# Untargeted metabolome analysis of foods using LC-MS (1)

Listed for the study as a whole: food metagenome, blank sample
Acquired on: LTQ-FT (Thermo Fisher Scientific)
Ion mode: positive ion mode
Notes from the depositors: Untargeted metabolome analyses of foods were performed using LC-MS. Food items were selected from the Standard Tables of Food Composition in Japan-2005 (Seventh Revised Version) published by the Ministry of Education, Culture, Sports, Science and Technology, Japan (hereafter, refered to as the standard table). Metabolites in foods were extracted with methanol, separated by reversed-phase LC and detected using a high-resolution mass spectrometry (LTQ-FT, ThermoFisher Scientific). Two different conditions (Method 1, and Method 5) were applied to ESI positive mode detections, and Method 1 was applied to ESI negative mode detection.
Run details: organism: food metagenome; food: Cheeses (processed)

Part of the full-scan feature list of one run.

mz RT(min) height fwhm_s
761.523 91.71 1.8e4 240
613.820 91.78 2.3e4 48
517.715 91.78 2.0e4 199
1432.066 91.78 1.8e4 30
987.683 91.85 8.4e4 31
986.666 91.91 1.5e5 44
790.560 91.91 1.8e4 156
502.349 91.97 3.9e4 40
742.757 91.97 2.2e4 168
750.201 92.09 2.0e4 138
279.232 92.09 1.9e4 48
1120.619 92.09 1.8e4 61
297.242 92.16 7.3e4 98
942.638 92.24 2.6e5 44
1433.054 92.24 1.8e4 54
947.593 92.24 1.7e4 41
480.336 92.31 3.1e4 41
925.611 92.31 1.7e4 32
912.633 92.43 1.9e4 44
463.310 92.43 1.8e4 32
1417.079 92.49 2.3e4 72
903.562 92.49 2.0e4 44
898.612 92.56 3.8e5 41
903.572 92.56 2.2e4 32
323.258 92.64 2.8e4 29
988.821 92.64 2.5e4 25
614.737 92.64 2.1e4 54
881.583 92.72 2.4e4 44
854.587 92.79 5.2e5 43
299.222 92.79 2.6e4 34
562.070 92.79 1.7e4 38
837.557 92.85 5.3e4 47
859.540 92.85 3.2e4 43
868.604 92.91 2.8e4 38
1417.100 92.97 1.8e4 41
986.657 92.97 1.8e4 34
793.531 93.13 8.1e4 45
810.560 93.20 6.0e5 45
815.513 93.28 4.0e4 41
824.576 93.28 3.6e4 49
657.585 93.40 2.7e4 43
782.690 93.40 1.9e4 69
989.825 93.46 2.1e4 23
765.510 93.46 1.9e4 37
766.533 93.53 7.4e5 43
749.505 93.53 1.1e5 40
1486.085 93.53 5.4e4 275
682.600 93.53 4.6e4 35
771.492 93.53 4.3e4 56
613.841 93.53 3.1e4 77
1028.816 93.53 3.1e4 35
753.523 93.53 2.8e4 65
843.090 93.53 2.8e4 89
612.642 93.53 2.3e4 139
962.237 93.53 2.0e4 98
703.569 93.53 1.9e4 182
716.680 93.53 1.7e4 94
820.517 93.60 7.6e4 35
1054.830 93.60 6.0e4 40
601.521 93.60 2.7e4 252
1029.803 93.60 2.0e4 31
677.018 93.60 1.8e4 56
279.159 93.60 1.8e4 24
1461.076 93.67 2.6e4 140
750.202 93.67 2.4e4 76
738.499 93.67 2.0e4 20
1484.075 93.74 1.0e5 272
722.506 93.80 6.1e5 41
705.481 93.80 1.0e5 45
299.222 93.80 5.7e4 37
736.521 93.80 5.2e4 37
727.466 93.80 4.2e4 37
1418.079 93.80 2.0e4 87
469.186 93.80 1.8e4 29
486.213 93.86 5.7e4 24
500.228 93.86 2.3e4 24
748.652 93.86 1.8e4 53
989.836 93.86 1.8e4 110
611.507 94.00 2.8e4 33
683.437 94.07 3.4e4 44
678.482 94.15 4.7e5 40
661.460 94.15 7.3e4 33
692.494 94.22 3.2e4 40
1434.048 94.28 2.8e4 116
259.227 94.40 1.9e5 31
241.216 94.40 1.2e5 31
648.472 94.40 3.4e4 38
299.258 94.40 2.5e4 35
639.409 94.48 3.0e4 42
634.454 94.54 4.0e5 42
617.427 94.54 6.4e4 42
964.821 94.54 2.2e4 67
1432.048 94.66 4.8e4 197
590.428 94.85 3.5e5 42
604.443 94.91 3.2e4 45
595.382 94.91 2.7e4 41
448.343 94.91 1.8e4 23
573.401 94.98 5.5e4 45
989.838 95.11 2.8e4 61
1461.074 95.11 2.4e4 19
